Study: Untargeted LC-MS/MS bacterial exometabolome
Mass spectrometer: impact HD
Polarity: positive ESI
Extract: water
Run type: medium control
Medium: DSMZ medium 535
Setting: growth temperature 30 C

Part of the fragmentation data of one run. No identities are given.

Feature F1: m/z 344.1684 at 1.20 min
[70.013] 89.01
[72.030] 42.16
[83.996] 35.67
[84.032] 40.97
[86.048] 65.53
[102.011] 55.76
[110.029] 85.16
[116.029] 100.00
[129.064] 52.10
[147.078] 30.47
[157.064] 29.10
[173.097] 53.27
[183.083] 86.52
[199.080] 76.71
[201.096] 94.68
[227.080] 93.55
[229.095] 68.02
[262.119] 40.23

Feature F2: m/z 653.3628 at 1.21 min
[84.032] 7.07
[129.064] 100.00
[130.067] 7.97
[169.102] 27.91
[197.101] 28.91
[240.112] 16.00
[244.107] 19.93
[286.158] 49.22
[287.161] 7.87
[325.209] 7.23
[351.153] 9.69
[368.181] 12.60
[414.262] 10.54
[465.240] 15.61
[536.316] 10.55
[564.312] 26.03
[565.317] 6.29
[653.363] 99.37

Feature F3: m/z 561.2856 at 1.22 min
[72.030] 18.59
[169.065] 16.14
[186.094] 17.58
[197.065] 23.35
[214.093] 100.00
[215.079] 18.04
[215.111] 27.98
[216.074] 19.09
[217.056] 17.42
[219.109] 19.04
[227.090] 19.25
[244.071] 60.94
[245.055] 33.18
[326.121] 24.34
[331.148] 25.71
[343.149] 94.87
[344.141] 19.54
[357.164] 15.98

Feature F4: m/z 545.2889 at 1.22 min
[70.013] 6.48
[86.049] 5.14
[119.041] 23.08
[129.064] 7.93
[171.082] 6.58
[195.049] 12.11
[199.080] 8.39
[202.091] 9.41
[203.076] 5.66
[213.061] 12.82
[215.114] 100.00
[216.117] 12.34
[230.090] 89.06
[231.091] 10.36
[298.159] 5.50
[316.171] 23.63
[331.147] 18.95
[332.134] 10.08

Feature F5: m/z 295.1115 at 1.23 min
[83.996] 14.69
[86.049] 4.92
[103.010] 9.89
[107.006] 2.87
[120.040] 100.00
[121.044] 8.18
[130.012] 5.49
[131.011] 4.63
[136.039] 4.71
[149.025] 2.20
[165.022] 2.18
[166.054] 9.30
[186.062] 10.79
[189.046] 2.31
[219.137] 3.25
[232.073] 6.03

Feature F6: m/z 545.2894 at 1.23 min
[70.013] 7.91
[86.049] 5.63
[119.041] 22.72
[129.063] 8.80
[171.081] 7.06
[195.049] 12.90
[199.080] 7.60
[202.091] 8.65
[203.076] 5.12
[213.062] 12.30
[215.114] 100.00
[216.116] 14.36
[230.090] 95.36
[231.093] 11.59
[298.159] 7.79
[316.171] 22.14
[331.148] 22.20
[332.135] 8.98

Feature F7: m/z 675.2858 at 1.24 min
[70.013] 4.24
[157.064] 8.42
[185.063] 19.37
[199.045] 2.52
[217.057] 6.57
[227.042] 4.79
[235.069] 16.93
[241.106] 3.54
[244.106] 8.14
[245.055] 23.63
[269.104] 2.92
[314.120] 4.87
[332.131] 100.00
[333.134] 16.25
[344.132] 4.33
[431.206] 3.85
[546.288] 2.83
[658.309] 5.28

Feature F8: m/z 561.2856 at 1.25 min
[86.049] 20.87
[169.065] 15.26
[186.095] 17.33
[197.065] 20.25
[214.093] 100.00
[215.079] 24.32
[215.112] 25.39
[216.073] 18.08
[219.109] 19.49
[227.090] 18.59
[244.071] 48.02
[245.055] 35.91
[316.134] 15.73
[326.120] 21.69
[331.148] 25.76
[343.148] 93.31
[344.139] 21.58
[411.215] 15.48

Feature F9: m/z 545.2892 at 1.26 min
[70.013] 10.68
[74.009] 5.62
[86.049] 5.86
[119.041] 25.61
[129.064] 6.40
[171.081] 7.46
[195.049] 13.33
[199.080] 8.72
[202.092] 10.06
[213.061] 13.15
[215.114] 100.00
[216.117] 10.96
[230.090] 92.19
[231.093] 10.31
[298.160] 6.37
[316.171] 21.52
[331.147] 20.17
[332.135] 7.51

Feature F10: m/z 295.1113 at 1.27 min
[83.996] 16.26
[84.033] 2.11
[86.049] 3.54
[102.010] 2.10
[103.011] 7.95
[107.006] 3.66
[120.041] 100.00
[121.044] 9.78
[130.011] 3.96
[131.011] 5.34
[136.039] 4.48
[149.025] 2.70
[166.054] 10.33
[186.062] 12.07
[187.064] 2.58
[189.045] 2.20
[219.136] 2.77
[232.074] 7.76

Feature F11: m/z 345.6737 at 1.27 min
[70.013] 35.99
[72.029] 27.86
[84.032] 27.73
[86.049] 80.86
[102.010] 30.35
[110.028] 48.49
[116.029] 67.87
[129.064] 59.18
[130.048] 25.90
[147.078] 48.75
[157.064] 53.17
[173.097] 74.51
[183.083] 64.99
[199.080] 62.99
[201.096] 100.00
[227.080] 67.53
[229.094] 73.54
[262.119] 60.94

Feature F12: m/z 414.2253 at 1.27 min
[70.013] 13.26
[83.996] 2.29
[86.049] 8.92
[129.064] 3.50
[130.011] 20.30
[136.039] 2.34
[143.082] 22.99
[147.041] 59.52
[148.044] 4.37
[157.099] 2.60
[171.081] 2.03
[178.055] 2.29
[227.079] 13.18
[244.107] 100.00
[245.110] 13.56

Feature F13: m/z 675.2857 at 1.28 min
[70.013] 5.80
[157.064] 7.55
[185.063] 18.87
[217.057] 6.49
[227.042] 5.57
[235.070] 17.52
[241.107] 3.37
[244.107] 7.45
[245.054] 23.06
[246.058] 3.12
[314.120] 5.06
[332.132] 100.00
[333.135] 16.97
[334.136] 3.03
[344.133] 4.93
[431.208] 5.02
[546.286] 3.80
[658.309] 5.15

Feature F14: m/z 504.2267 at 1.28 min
[70.013] 15.66
[129.028] 20.19
[132.064] 19.93
[133.023] 100.00
[182.015] 17.14
[187.079] 95.12
[197.100] 27.32
[199.044] 21.73
[203.076] 20.52
[216.073] 21.23
[217.057] 16.74
[226.059] 20.89
[227.080] 16.50
[243.112] 53.22
[244.071] 81.40
[244.110] 15.81
[344.169] 19.10
[373.124] 15.86

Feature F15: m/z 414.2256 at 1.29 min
[70.013] 14.93
[86.049] 11.11
[129.063] 2.43
[130.011] 20.10
[136.039] 2.10
[143.082] 23.08
[147.041] 63.77
[148.044] 3.60
[171.081] 2.22
[227.079] 14.33
[244.107] 100.00
[245.110] 10.79

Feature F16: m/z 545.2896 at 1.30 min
[70.013] 8.40
[119.041] 22.44
[129.064] 7.46
[171.081] 5.17
[185.063] 5.00
[195.048] 12.49
[199.080] 8.99
[202.091] 8.71
[213.062] 11.93
[215.113] 100.00
[216.117] 10.53
[230.090] 90.23
[231.093] 9.55
[298.160] 4.85
[316.171] 22.50
[331.147] 20.89
[332.135] 6.05
[527.279] 5.05

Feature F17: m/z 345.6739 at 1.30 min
[70.013] 35.03
[72.030] 21.00
[84.033] 23.22
[86.049] 69.63
[102.011] 25.66
[110.029] 44.46
[116.029] 55.86
[129.064] 43.77
[130.048] 31.45
[147.078] 40.38
[157.063] 33.89
[173.097] 77.78
[183.084] 54.59
[199.080] 51.12
[201.096] 100.00
[227.079] 54.20
[229.094] 68.07
[262.120] 74.17

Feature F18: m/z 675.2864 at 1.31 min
[70.013] 4.63
[157.064] 7.95
[185.063] 20.65
[217.057] 7.03
[227.042] 6.83
[235.069] 16.88
[241.106] 3.74
[244.107] 6.10
[245.055] 22.01
[246.058] 3.17
[298.123] 2.59
[314.119] 5.03
[332.131] 100.00
[333.134] 17.04
[344.132] 4.76
[431.208] 4.31
[546.286] 2.72
[658.308] 3.71

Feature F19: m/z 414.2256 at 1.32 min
[70.013] 15.69
[86.049] 12.05
[129.064] 2.06
[130.012] 20.78
[143.082] 22.46
[144.085] 2.15
[147.041] 68.99
[148.044] 3.73
[227.078] 14.31
[244.107] 100.00
[245.110] 12.72

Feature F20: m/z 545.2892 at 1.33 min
[70.013] 6.94
[119.041] 22.97
[129.064] 6.36
[185.063] 4.68
[195.049] 11.52
[199.080] 7.89
[202.092] 8.25
[213.061] 10.46
[215.114] 100.00
[216.116] 11.67
[230.090] 91.55
[231.093] 11.35
[244.107] 5.43
[298.159] 6.13
[316.171] 20.56
[331.147] 20.26
[332.133] 7.12
[527.280] 5.60

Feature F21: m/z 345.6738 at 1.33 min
[70.013] 31.45
[72.029] 29.17
[84.033] 29.44
[86.048] 82.96
[102.011] 27.69
[110.029] 40.84
[116.030] 65.97
[129.064] 62.84
[130.048] 38.18
[147.077] 53.91
[157.063] 28.49
[173.097] 92.38
[183.083] 61.57
[199.081] 53.91
[201.096] 100.00
[227.080] 62.74
[229.095] 67.77
[262.120] 83.94

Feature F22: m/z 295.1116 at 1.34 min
[83.996] 16.28
[86.049] 2.99
[103.011] 9.47
[107.006] 3.19
[110.028] 2.13
[120.040] 100.00
[121.044] 7.42
[130.012] 6.54
[131.011] 6.00
[136.039] 11.86
[166.054] 9.17
[186.062] 10.50
[232.074] 6.90
[278.085] 2.49

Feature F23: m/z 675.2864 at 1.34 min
[70.013] 4.43
[157.064] 7.62
[185.063] 18.01
[199.044] 2.41
[217.057] 5.76
[227.042] 5.08
[235.070] 18.03
[244.107] 6.93
[245.055] 22.99
[246.056] 2.36
[314.119] 4.86
[332.131] 100.00
[333.134] 14.51
[334.136] 2.44
[340.137] 2.26
[344.132] 5.34
[431.206] 3.38
[658.306] 3.20

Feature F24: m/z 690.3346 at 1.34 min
[86.049] 18.26
[187.079] 42.43
[187.115] 18.54
[197.100] 22.07
[215.077] 21.56
[215.114] 31.52
[217.057] 17.91
[229.095] 18.47
[244.071] 36.89
[244.107] 20.97
[262.083] 26.25
[312.140] 56.64
[330.151] 100.00
[331.155] 19.43
[377.154] 19.81
[401.230] 39.21
[429.227] 32.08
[558.277] 21.72

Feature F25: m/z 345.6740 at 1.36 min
[70.013] 33.45
[72.029] 31.76
[84.033] 24.67
[86.049] 82.76
[102.010] 26.12
[110.029] 36.60
[116.030] 52.20
[129.064] 51.03
[130.048] 37.79
[147.078] 55.37
[157.064] 28.22
[173.098] 100.00
[183.083] 46.97
[199.080] 53.22
[201.096] 95.75
[227.079] 62.26
[229.095] 73.00
[262.120] 84.13

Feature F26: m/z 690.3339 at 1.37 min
[86.049] 19.68
[187.079] 38.16
[187.115] 19.65
[197.100] 23.30
[215.077] 21.25
[215.114] 27.91
[229.094] 16.94
[244.071] 37.38
[244.107] 18.81
[262.083] 25.85
[312.139] 46.61
[316.135] 18.15
[330.152] 100.00
[331.154] 21.23
[377.156] 18.96
[401.231] 37.70
[429.227] 34.20
[558.276] 17.99

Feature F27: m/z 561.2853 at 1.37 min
[72.029] 18.15
[86.049] 23.71
[169.065] 17.98
[197.064] 23.77
[214.093] 100.00
[215.078] 33.37
[215.112] 33.94
[216.072] 17.98
[217.057] 22.73
[219.108] 26.78
[244.070] 67.87
[244.109] 27.54
[245.056] 45.56
[326.119] 31.05
[331.147] 46.61
[343.148] 97.41
[344.138] 34.18
[357.165] 19.08

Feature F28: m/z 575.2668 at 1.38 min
[86.049] 12.85
[129.027] 11.73
[133.023] 44.75
[197.100] 11.76
[198.059] 9.86
[215.114] 18.25
[216.072] 14.99
[226.058] 11.11
[227.078] 11.22
[243.086] 12.71
[243.113] 9.67
[244.071] 100.00
[244.108] 11.22
[245.075] 11.99
[356.098] 11.71
[373.125] 46.70
[374.128] 9.93
[459.250] 13.28

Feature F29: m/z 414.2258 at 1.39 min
[70.013] 18.09
[86.048] 10.13
[115.045] 2.24
[130.012] 22.38
[143.082] 25.05
[147.041] 69.92
[148.044] 3.55
[227.078] 14.81
[244.107] 100.00
[245.110] 11.71

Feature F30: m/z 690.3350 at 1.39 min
[86.049] 18.12
[187.078] 36.65
[187.115] 19.32
[197.100] 21.62
[215.078] 23.52
[215.114] 32.52
[227.041] 14.99
[229.094] 16.47
[244.070] 32.67
[244.107] 18.71
[262.084] 20.67
[312.140] 53.86
[316.134] 17.02
[330.151] 100.00
[331.154] 19.58
[401.230] 36.06
[429.227] 30.69
[558.274] 18.79

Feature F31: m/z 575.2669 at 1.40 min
[129.028] 12.29
[133.023] 59.77
[197.100] 13.12
[198.060] 10.46
[215.113] 22.69
[216.073] 16.69
[226.058] 11.65
[227.078] 14.42
[243.088] 12.34
[243.109] 10.04
[244.071] 100.00
[244.105] 17.93
[245.074] 11.27
[356.096] 15.58
[373.124] 55.47
[459.251] 14.95
[486.214] 10.21
[573.286] 10.28

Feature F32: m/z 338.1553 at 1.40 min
[70.013] 20.97
[83.996] 39.33
[86.048] 17.57
[102.011] 43.73
[110.029] 20.50
[112.045] 16.47
[129.063] 16.13
[130.011] 48.78
[148.025] 37.92
[157.074] 19.85
[199.079] 14.67
[227.079] 20.29
[241.058] 21.53
[241.107] 49.02
[258.135] 47.66
[266.105] 15.42
[269.106] 15.43
[286.133] 100.00

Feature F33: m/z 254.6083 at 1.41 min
[83.997] 19.25
[84.031] 12.08
[98.931] 6.37
[103.009] 7.31
[110.028] 57.13
[116.946] 6.10
[120.040] 100.00
[121.044] 11.79
[129.063] 10.84
[132.920] 11.10
[133.023] 9.21
[136.039] 9.81
[150.934] 13.68
[156.042] 15.84
[166.054] 12.32
[173.956] 10.00
[195.085] 8.83
[227.089] 7.46

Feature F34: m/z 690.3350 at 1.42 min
[86.049] 24.50
[187.079] 39.09
[187.116] 17.94
[197.100] 25.32
[215.077] 22.29
[215.114] 34.91
[227.042] 17.26
[244.071] 35.91
[244.107] 21.89
[262.083] 22.35
[312.140] 50.05
[316.134] 18.54
[330.152] 100.00
[331.154] 18.63
[377.157] 17.63
[401.230] 39.77
[429.227] 28.81
[558.275] 18.47

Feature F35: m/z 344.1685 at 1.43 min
[70.013] 30.98
[72.029] 38.50
[83.996] 28.27
[84.033] 45.19
[86.049] 83.30
[102.010] 31.71
[110.029] 37.55
[116.030] 47.12
[129.064] 70.80
[130.048] 47.97
[147.077] 52.25
[173.097] 100.00
[183.083] 50.15
[199.080] 33.96
[201.097] 54.88
[227.080] 45.17
[229.095] 43.85
[262.120] 56.98

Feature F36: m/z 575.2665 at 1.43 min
[86.049] 12.55
[129.027] 11.90
[133.023] 56.59
[147.041] 12.18
[197.101] 14.17
[198.060] 13.44
[215.113] 27.03
[216.072] 18.27
[226.058] 13.61
[227.080] 13.53
[243.087] 14.64
[243.110] 13.94
[244.071] 100.00
[244.107] 30.52
[245.073] 11.60
[356.098] 12.99
[373.124] 63.77
[459.250] 21.41

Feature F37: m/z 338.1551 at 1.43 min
[70.013] 22.17
[83.996] 37.62
[86.049] 19.64
[102.011] 41.09
[110.029] 50.98
[112.044] 19.42
[130.011] 56.98
[148.025] 42.43
[155.058] 32.18
[227.078] 23.43
[241.107] 45.97
[244.108] 20.68
[249.077] 19.36
[258.135] 52.93
[266.105] 43.95
[286.133] 100.00
[305.119] 24.82
[323.131] 37.55

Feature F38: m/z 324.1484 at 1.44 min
[70.013] 17.15
[83.996] 11.52
[84.033] 10.30
[102.011] 11.13
[104.009] 9.61
[110.028] 10.63
[120.041] 14.40
[127.047] 12.85
[129.064] 17.25
[130.048] 11.07
[147.078] 21.53
[155.049] 19.26
[200.123] 16.80
[244.143] 49.44
[272.115] 100.00
[273.119] 14.01
[292.146] 10.90
[315.187] 9.86

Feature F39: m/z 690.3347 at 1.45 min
[86.049] 22.44
[187.079] 32.96
[187.116] 17.03
[197.101] 25.81
[215.077] 18.93
[215.113] 29.22
[229.094] 16.35
[244.071] 37.87
[244.106] 15.99
[262.084] 24.19
[312.140] 54.44
[316.134] 17.92
[330.152] 100.00
[331.154] 17.07
[344.133] 15.05
[401.231] 35.38
[429.227] 31.03
[558.276] 17.64

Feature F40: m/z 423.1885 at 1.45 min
[83.996] 11.43
[84.033] 5.33
[86.048] 14.99
[102.011] 8.76
[120.041] 11.62
[128.068] 100.00
[129.065] 17.00
[130.011] 14.82
[136.039] 8.99
[147.041] 6.82
[148.025] 19.43
[190.043] 7.06
[212.103] 7.05
[230.116] 22.39
[244.106] 6.11
[261.125] 9.39
[303.139] 18.70
[339.142] 9.94

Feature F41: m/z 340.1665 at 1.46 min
[70.013] 38.77
[83.996] 39.65
[102.011] 32.45
[110.029] 100.00
[130.011] 57.18
[147.041] 27.47
[148.026] 26.90
[155.058] 54.35
[227.078] 34.89
[241.107] 39.79
[244.107] 34.38
[249.077] 26.29
[258.136] 42.38
[266.105] 81.20
[286.133] 81.45
[288.092] 26.76
[305.118] 46.02
[323.132] 79.98

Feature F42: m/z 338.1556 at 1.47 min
[70.013] 37.11
[83.996] 55.62
[86.048] 32.18
[102.010] 43.58
[110.029] 100.00
[130.012] 77.88
[147.041] 32.76
[148.025] 45.41
[155.059] 66.31
[227.078] 30.93
[241.108] 47.71
[244.106] 35.16
[249.076] 29.76
[258.136] 56.15
[266.104] 81.74
[286.133] 96.44
[305.119] 45.09
[323.132] 80.42

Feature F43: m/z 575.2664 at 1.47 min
[102.010] 11.59
[133.023] 46.09
[147.042] 14.34
[197.101] 13.96
[215.114] 21.80
[216.073] 14.71
[226.058] 14.65
[227.078] 17.41
[243.087] 16.81
[243.108] 11.37
[244.070] 100.00
[244.107] 50.05
[245.072] 12.67
[356.098] 13.15
[372.140] 11.61
[373.124] 56.84
[459.250] 14.12
[573.287] 13.22

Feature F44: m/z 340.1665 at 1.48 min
[70.013] 37.11
[83.996] 36.08
[102.011] 26.93
[110.029] 100.00
[130.012] 53.96
[147.041] 33.06
[148.026] 25.88
[155.058] 54.49
[227.078] 34.30
[241.107] 33.79
[244.109] 35.72
[249.077] 30.88
[258.135] 38.16
[266.105] 76.03
[286.133] 62.16
[288.091] 28.83
[305.120] 46.41
[323.131] 72.61

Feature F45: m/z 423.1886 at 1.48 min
[83.996] 9.93
[84.032] 6.36
[86.048] 22.77
[102.011] 11.87
[120.040] 16.75
[128.068] 100.00
[129.066] 22.16
[130.011] 12.55
[148.025] 21.46
[164.075] 6.60
[190.042] 6.20
[212.103] 7.39
[230.116] 19.97
[241.060] 6.24
[244.108] 6.68
[261.124] 12.55
[303.139] 21.55
[339.141] 10.19

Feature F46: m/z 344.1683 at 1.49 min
[70.013] 34.40
[72.030] 41.46
[83.996] 24.50
[84.032] 46.26
[86.049] 77.64
[102.011] 25.81
[110.029] 34.28
[116.029] 45.97
[129.064] 70.31
[130.048] 46.39
[147.078] 45.85
[173.097] 100.00
[183.084] 47.29
[199.081] 23.61
[201.096] 60.30
[227.081] 32.45
[229.095] 40.70
[262.119] 63.77

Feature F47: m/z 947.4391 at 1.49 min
[217.093] 10.88
[244.106] 11.68
[332.130] 6.72
[345.127] 8.03
[369.163] 12.47
[387.176] 10.95
[543.239] 12.49
[603.297] 35.94
[604.301] 11.69
[612.262] 5.95
[630.272] 9.91
[695.302] 12.87
[696.303] 6.43
[713.312] 32.08
[714.319] 10.89
[731.324] 65.28
[732.326] 21.18
[947.441] 100.00

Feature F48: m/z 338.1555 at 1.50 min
[70.013] 33.67
[83.996] 39.99
[102.011] 32.32
[110.029] 100.00
[130.011] 52.83
[147.041] 31.52
[148.025] 32.59
[155.059] 51.27
[227.079] 26.88
[241.107] 33.94
[244.107] 25.88
[249.076] 32.54
[258.135] 38.48
[266.105] 74.32
[286.133] 74.37
[288.091] 27.17
[305.120] 46.85
[323.132] 69.97

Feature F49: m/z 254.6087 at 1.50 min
[70.013] 10.00
[83.996] 16.54
[84.032] 12.96
[86.048] 9.34
[103.011] 11.13
[110.030] 61.18
[120.041] 100.00
[121.046] 8.32
[129.062] 12.40
[132.919] 12.96
[133.025] 11.79
[136.038] 14.60
[150.933] 26.25
[155.946] 12.35
[156.044] 22.25
[166.055] 10.00
[173.954] 12.46
[227.089] 13.07

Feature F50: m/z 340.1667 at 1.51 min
[70.013] 29.54
[83.996] 35.86
[102.011] 30.35
[110.029] 100.00
[130.011] 52.73
[147.041] 38.26
[148.025] 22.99
[155.059] 49.93
[227.078] 35.99
[241.107] 27.27
[244.106] 33.76
[249.077] 28.61
[258.135] 28.64
[266.105] 84.18
[286.134] 55.22
[288.091] 25.95
[305.120] 45.04
[323.132] 80.86

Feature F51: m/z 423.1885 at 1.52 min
[83.996] 13.00
[84.032] 7.03
[86.049] 21.48
[102.011] 12.42
[120.040] 22.79
[128.068] 100.00
[129.066] 24.91
[130.012] 16.52
[148.025] 23.72
[157.098] 5.62
[164.075] 6.16
[190.042] 6.07
[212.102] 7.28
[230.117] 19.63
[241.060] 7.53
[261.125] 9.80
[303.138] 22.84
[339.142] 13.01

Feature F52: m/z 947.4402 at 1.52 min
[199.081] 6.87
[217.092] 9.46
[244.108] 10.02
[332.131] 9.56
[369.166] 11.68
[387.179] 10.54
[543.238] 11.81
[603.298] 35.11
[604.303] 12.78
[612.265] 5.09
[630.273] 9.72
[695.304] 13.57
[713.313] 30.03
[714.314] 11.34
[731.325] 65.82
[732.326] 21.79
[733.335] 7.12
[947.440] 100.00

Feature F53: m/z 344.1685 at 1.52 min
[70.013] 30.00
[72.029] 34.01
[83.996] 31.54
[84.033] 51.81
[86.049] 93.46
[102.011] 34.50
[110.029] 44.24
[116.029] 47.46
[129.064] 77.83
[130.048] 47.97
[147.077] 46.14
[173.097] 100.00
[183.083] 54.79
[199.081] 24.84
[201.097] 68.70
[227.080] 39.04
[229.094] 35.91
[262.120] 62.99

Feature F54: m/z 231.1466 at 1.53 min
[69.017] 3.64
[70.013] 49.24
[72.030] 14.53
[74.009] 4.27
[83.996] 4.62
[84.034] 3.00
[84.991] 3.73
[86.049] 100.00
[110.029] 4.39
[113.065] 7.51
[116.030] 20.73
[130.024] 2.92
[132.066] 3.18
[141.067] 14.70
[156.043] 2.92
[170.030] 3.26
[212.008] 4.65
[229.133] 2.83

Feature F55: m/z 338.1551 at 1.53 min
[70.014] 33.94
[83.996] 50.88
[102.011] 34.79
[110.029] 100.00
[130.011] 65.77
[147.041] 32.40
[148.025] 36.82
[155.058] 48.71
[227.079] 33.52
[241.107] 36.99
[244.107] 33.89
[249.077] 32.35
[258.136] 44.38
[266.105] 85.69
[286.133] 79.98
[288.091] 34.72
[305.119] 45.09
[323.131] 68.51

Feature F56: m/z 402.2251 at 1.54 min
[70.013] 6.20
[72.029] 25.73
[84.033] 7.92
[86.049] 41.11
[87.008] 6.58
[129.064] 53.71
[133.023] 100.00
[134.026] 5.57
[143.082] 18.20
[148.026] 4.33
[157.064] 15.76
[171.082] 52.05
[172.085] 4.52
[215.077] 7.74
[232.107] 11.99
[244.144] 4.61
[270.162] 4.86
[289.133] 5.11

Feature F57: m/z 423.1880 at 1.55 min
[83.996] 10.69
[84.033] 7.32
[86.049] 18.38
[102.011] 16.41
[120.041] 22.73
[128.068] 100.00
[129.065] 25.15
[130.011] 16.09
[136.039] 10.01
[148.026] 20.01
[190.042] 7.12
[199.117] 6.33
[212.106] 7.21
[230.116] 22.03
[241.061] 8.63
[261.125] 8.62
[303.139] 18.24
[339.142] 11.84

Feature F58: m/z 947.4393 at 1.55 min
[199.081] 5.61
[217.093] 10.36
[244.108] 7.87
[332.130] 9.77
[345.127] 6.83
[369.167] 14.36
[387.178] 13.07
[543.237] 8.70
[603.298] 38.99
[604.303] 9.77
[612.262] 6.05
[630.273] 10.20
[695.300] 13.04
[713.314] 27.83
[714.318] 9.10
[731.325] 63.96
[732.329] 23.14
[947.440] 100.00

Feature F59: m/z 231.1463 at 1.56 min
[69.018] 6.05
[70.013] 49.80
[72.029] 9.60
[83.994] 3.20
[84.033] 4.27
[86.048] 100.00
[87.053] 3.75
[110.030] 5.02
[113.066] 5.02
[116.031] 9.40
[120.024] 4.56
[124.036] 3.00
[132.920] 3.89
[139.966] 3.34
[141.066] 11.45
[152.110] 3.40
[212.010] 3.49
[229.130] 3.75

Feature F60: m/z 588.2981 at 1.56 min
[147.040] 9.87
[173.096] 5.73
[187.079] 100.00
[188.083] 10.42
[202.055] 46.19
[244.107] 36.94
[257.102] 8.25
[259.081] 13.05
[268.073] 12.72
[275.116] 9.99
[285.101] 94.92
[286.090] 18.62
[303.113] 60.84
[304.104] 11.41
[384.178] 28.32
[385.165] 6.77
[402.188] 7.49
[585.295] 5.87

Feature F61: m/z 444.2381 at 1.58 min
[70.013] 15.16
[83.997] 4.27
[86.048] 8.30
[129.064] 5.53
[130.011] 16.52
[147.041] 46.53
[169.102] 19.68
[173.098] 26.90
[197.101] 12.79
[199.080] 4.82
[211.118] 4.75
[227.079] 13.88
[230.091] 4.41
[244.107] 100.00
[244.143] 4.58
[245.110] 13.00
[263.084] 6.96
[329.167] 6.65

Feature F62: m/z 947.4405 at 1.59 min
[199.082] 5.77
[217.093] 10.71
[244.108] 9.36
[332.132] 9.97
[345.128] 6.92
[369.164] 9.78
[387.177] 11.92
[543.240] 10.30
[603.297] 37.06
[604.301] 11.20
[630.271] 10.35
[695.301] 11.11
[713.311] 27.73
[714.315] 8.95
[731.324] 69.14
[732.329] 26.64
[733.328] 6.36
[947.440] 100.00

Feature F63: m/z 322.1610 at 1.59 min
[70.013] 5.93
[72.030] 8.62
[83.996] 3.06
[84.032] 2.27
[103.011] 2.53
[110.028] 5.67
[120.040] 100.00
[121.044] 8.73
[127.048] 2.94
[129.064] 5.40
[130.047] 2.56
[147.077] 4.35
[155.048] 2.55
[200.124] 3.24
[219.125] 4.59
[223.084] 10.53
[244.143] 6.55
[272.117] 10.35

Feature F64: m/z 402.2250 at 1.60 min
[70.013] 7.42
[72.029] 20.79
[84.032] 12.68
[86.049] 46.85
[87.008] 6.16
[102.011] 5.80
[129.064] 63.09
[133.023] 100.00
[134.026] 4.63
[143.082] 21.40
[147.077] 5.78
[148.025] 5.52
[157.063] 19.07
[171.081] 48.00
[215.076] 8.98
[232.106] 12.56
[244.143] 6.96
[373.160] 4.86

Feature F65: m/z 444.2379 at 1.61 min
[70.013] 14.71
[86.049] 10.03
[102.011] 4.19
[129.064] 6.55
[130.012] 18.02
[147.041] 51.37
[169.102] 16.55
[173.097] 29.81
[197.101] 10.46
[201.096] 3.83
[211.118] 4.11
[227.079] 14.76
[230.091] 3.67
[244.107] 100.00
[244.143] 4.74
[245.108] 12.39
[263.085] 4.95
[329.168] 6.09

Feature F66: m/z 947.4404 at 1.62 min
[199.081] 5.59
[217.093] 11.84
[244.108] 9.52
[332.128] 6.21
[345.127] 6.68
[369.166] 12.04
[387.176] 12.29
[543.235] 7.00
[603.298] 37.57
[604.304] 14.49
[630.275] 11.38
[695.302] 10.38
[713.313] 28.00
[714.317] 10.66
[731.324] 68.51
[732.326] 24.76
[733.332] 5.30
[947.440] 100.00

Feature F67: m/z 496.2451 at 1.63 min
[86.049] 24.74
[116.030] 31.30
[128.068] 13.18
[129.064] 8.58
[185.099] 8.81
[187.115] 100.00
[188.119] 14.39
[200.064] 8.73
[203.076] 9.00
[211.118] 12.30
[215.114] 25.17
[229.131] 83.94
[230.133] 16.54
[233.127] 24.13
[239.117] 10.05
[257.130] 18.30
[269.131] 12.62
[313.160] 8.34

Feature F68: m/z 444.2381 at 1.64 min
[70.013] 18.30
[83.996] 4.28
[86.049] 11.82
[102.011] 3.96
[129.064] 4.64
[130.011] 18.33
[133.022] 3.72
[147.041] 58.84
[148.044] 4.06
[169.102] 15.38
[173.098] 30.74
[197.101] 7.14
[199.079] 3.99
[227.079] 14.79
[244.107] 100.00
[245.107] 12.78
[263.085] 5.58
[329.169] 4.26

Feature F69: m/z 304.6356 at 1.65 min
[70.013] 13.31
[84.033] 22.77
[84.980] 13.81
[86.048] 14.33
[104.009] 11.68
[129.064] 43.41
[130.031] 9.70
[130.048] 25.00
[141.067] 13.77
[146.028] 36.57
[147.078] 40.72
[175.060] 13.79
[182.035] 10.40
[188.042] 13.60
[226.130] 14.59
[230.061] 11.61
[244.144] 100.00
[245.147] 13.64

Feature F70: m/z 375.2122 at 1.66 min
[72.029] 28.30
[83.996] 24.33
[84.032] 12.44
[86.048] 69.14
[102.011] 16.97
[116.029] 19.18
[120.040] 11.17
[129.064] 100.00
[130.010] 14.00
[136.038] 34.91
[143.082] 28.64
[157.064] 35.79
[171.082] 44.17
[181.031] 12.61
[187.080] 11.24
[203.076] 14.53
[205.091] 11.93
[233.104] 14.32

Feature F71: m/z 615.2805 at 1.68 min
[70.013] 3.77
[129.064] 13.02
[150.023] 10.39
[181.067] 5.36
[195.085] 2.80
[209.067] 6.55
[222.099] 6.13
[240.112] 15.53
[247.089] 100.00
[248.092] 14.07
[249.087] 5.82
[286.121] 3.83
[351.154] 11.21
[358.131] 3.62
[369.165] 20.23
[370.169] 3.52
[466.224] 4.27
[615.281] 27.39

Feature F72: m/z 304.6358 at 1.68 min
[70.013] 20.12
[84.032] 24.45
[84.981] 14.44
[86.049] 9.54
[129.064] 35.11
[130.029] 9.26
[130.048] 19.73
[141.066] 11.47
[146.028] 26.34
[147.077] 40.55
[169.065] 10.28
[175.060] 10.93
[182.034] 8.97
[188.041] 13.77
[226.130] 12.65
[230.062] 11.62
[244.144] 100.00
[245.147] 12.46

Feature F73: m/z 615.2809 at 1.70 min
[70.013] 4.31
[129.064] 13.53
[150.023] 10.25
[181.067] 4.70
[195.084] 2.82
[209.066] 7.59
[222.098] 5.97
[240.111] 16.97
[247.089] 100.00
[248.092] 13.57
[249.086] 4.08
[286.121] 4.61
[351.154] 11.46
[358.131] 3.56
[369.166] 18.40
[370.169] 3.38
[466.224] 4.60
[615.281] 25.81

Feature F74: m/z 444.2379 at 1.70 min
[70.013] 13.16
[86.049] 7.63
[102.011] 2.25
[129.064] 4.14
[130.012] 16.21
[147.041] 50.54
[148.044] 3.45
[169.102] 8.20
[173.097] 30.40
[174.101] 2.25
[197.101] 5.42
[199.080] 2.64
[201.096] 3.76
[227.079] 13.87
[244.107] 100.00
[245.108] 12.38
[263.085] 2.95
[329.169] 3.25
